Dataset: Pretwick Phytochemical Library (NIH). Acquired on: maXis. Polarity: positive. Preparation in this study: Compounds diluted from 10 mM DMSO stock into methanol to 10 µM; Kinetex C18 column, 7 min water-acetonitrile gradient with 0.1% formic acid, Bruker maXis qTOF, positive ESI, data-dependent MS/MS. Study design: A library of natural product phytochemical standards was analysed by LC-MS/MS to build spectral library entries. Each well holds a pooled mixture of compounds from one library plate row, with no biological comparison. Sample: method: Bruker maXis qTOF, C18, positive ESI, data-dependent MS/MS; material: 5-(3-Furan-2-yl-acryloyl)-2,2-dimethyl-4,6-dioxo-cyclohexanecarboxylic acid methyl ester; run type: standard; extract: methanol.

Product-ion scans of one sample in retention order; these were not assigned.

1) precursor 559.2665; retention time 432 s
Ion m/z,Intensity %
183.146,72
185.885,87
311.289,87
324.144,76
366.969,72
371.715,100
420.176,72
503.345,80
555.557,87
557.347,96

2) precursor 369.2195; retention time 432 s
Ion m/z,Intensity %
135.001,76
136.927,68
165.087,58
173.073,98
322.102,92
326.330,100
338.170,72
341.182,66
366.412,86
367.243,70

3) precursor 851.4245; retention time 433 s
Ion m/z,Intensity %
184.889,56
189.090,50
226.959,100
322.198,57
355.073,43
421.258,44
475.747,45
506.202,51
553.387,43
655.989,49

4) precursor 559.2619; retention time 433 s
Ion m/z,Intensity %
135.004,100
144.067,68
169.083,89
234.753,56
242.838,72
265.006,94
320.863,72
333.211,81
363.876,78
492.032,61

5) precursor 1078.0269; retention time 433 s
Ion m/z,Intensity %
129.987,45
158.961,62
197.976,48
226.954,100
264.925,56
299.186,48
411.120,50
633.332,47
701.459,48
704.795,61

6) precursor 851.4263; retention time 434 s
Ion m/z,Intensity %
244.839,59
252.873,63
371.155,56
411.940,62
414.286,59
437.194,58
440.985,66
681.994,65
808.008,100
829.845,79

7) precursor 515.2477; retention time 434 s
Ion m/z,Intensity %
160.068,61
171.138,93
284.164,81
298.990,68
343.121,73
364.909,100
431.326,66
460.274,88
473.372,75
512.432,68

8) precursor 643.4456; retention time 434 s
Ion m/z,Intensity %
115.969,43
121.014,87
122.006,36
137.007,62
283.263,30
373.292,51
460.291,34
570.865,31
639.729,40
641.441,100

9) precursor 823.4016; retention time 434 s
Ion m/z,Intensity %
133.983,83
184.885,89
294.930,70
346.793,96
366.896,69
383.199,74
521.328,70
648.057,100
738.518,74
814.716,96

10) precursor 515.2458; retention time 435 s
Ion m/z,Intensity %
143.016,51
157.955,84
242.850,68
289.188,100
330.919,83
339.324,73
371.155,78
449.333,87
513.298,60
513.415,44

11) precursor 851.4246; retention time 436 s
Ion m/z,Intensity %
139.132,71
158.966,84
175.955,84
215.062,86
294.882,75
346.770,71
464.893,82
476.177,75
655.964,82
807.996,100

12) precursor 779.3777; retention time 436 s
Ion m/z,Intensity %
184.882,82
311.282,79
343.111,82
400.218,65
438.164,63
565.130,72
566.820,100
570.698,68
676.444,63
704.172,72

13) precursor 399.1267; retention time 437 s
Ion m/z,Intensity %
117.071,43
124.072,42
145.099,40
167.060,48
182.988,48
211.125,54
243.075,52
283.271,100
284.265,44
396.449,50

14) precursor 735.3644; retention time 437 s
Ion m/z,Intensity %
134.999,91
237.070,91
243.953,98
244.855,96
279.095,91
320.853,93
329.235,89
381.281,100
485.398,96
562.361,100

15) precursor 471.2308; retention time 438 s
Ion m/z,Intensity %
116.051,100
159.118,68
172.111,88
203.086,88
219.017,70
234.107,66
369.249,70
385.161,82
427.351,68
454.329,66

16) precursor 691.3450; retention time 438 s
Ion m/z,Intensity %
163.972,98
269.859,89
296.920,85
317.199,94
362.962,100
370.290,98
434.299,85
487.457,92
511.266,94
562.611,83

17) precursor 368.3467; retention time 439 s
Ion m/z,Intensity %
110.146,100
151.024,83
158.093,83
161.140,83
171.139,59
188.997,85
202.064,57
284.295,59
324.324,77
368.347,60

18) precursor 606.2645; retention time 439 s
Ion m/z,Intensity %
119.093,53
145.101,40
158.967,40
184.896,41
331.177,40
336.938,43
544.858,55
603.308,55
603.411,79
603.447,100

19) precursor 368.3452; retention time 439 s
Ion m/z,Intensity %
142.016,79
142.880,75
171.000,75
184.891,55
203.188,64
226.250,100
233.103,72
319.115,57
338.192,79
354.184,57

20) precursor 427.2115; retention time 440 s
Ion m/z,Intensity %
184.885,73
211.079,96
242.274,92
288.745,100
341.208,73
342.190,78
343.129,67
371.167,76
402.155,65
413.857,76

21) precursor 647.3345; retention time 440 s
Ion m/z,Intensity %
121.016,50
122.013,36
180.955,38
184.889,100
208.077,38
271.057,37
274.133,40
350.169,39
375.265,38
548.995,39

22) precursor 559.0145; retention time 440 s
Ion m/z,Intensity %
135.004,59
283.266,73
285.134,70
287.009,59
352.310,84
357.159,62
381.432,71
403.813,73
420.744,71
538.281,100

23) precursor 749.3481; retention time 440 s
Ion m/z,Intensity %
190.919,84
200.945,86
271.100,98
291.127,92
311.124,90
336.993,86
414.793,82
427.881,100
451.250,88
631.335,86

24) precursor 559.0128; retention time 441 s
Ion m/z,Intensity %
108.998,79
144.079,74
193.131,69
231.035,79
237.024,75
305.665,100
375.293,90
392.847,71
458.312,87
557.442,72

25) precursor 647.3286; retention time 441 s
Ion m/z,Intensity %
107.970,81
121.012,88
153.005,91
173.008,83
290.171,85
402.307,90
454.970,100
644.429,88
645.294,83
645.447,85

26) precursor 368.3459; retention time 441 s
Ion m/z,Intensity %
115.000,83
141.066,100
235.143,92
248.101,98
266.996,73
281.039,71
310.107,83
324.327,85
341.101,85
366.138,94

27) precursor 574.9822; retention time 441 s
Ion m/z,Intensity %
162.051,65
183.098,100
216.916,67
285.834,67
343.122,65
372.176,79
537.861,65
539.348,79
540.847,65
573.365,67

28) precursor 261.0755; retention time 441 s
Ion m/z,Intensity %
191.082,70
230.099,100
249.140,68

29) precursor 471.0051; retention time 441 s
Ion m/z,Intensity %
116.055,56
172.046,34
172.115,100
184.893,45
211.012,47
286.039,25
333.204,27
364.328,47
469.293,32
469.362,40

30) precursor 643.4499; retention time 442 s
Ion m/z,Intensity %
121.013,100
137.006,41
182.945,39
206.072,38
283.263,70
391.298,69
607.384,41
640.580,41
640.920,48
641.431,51
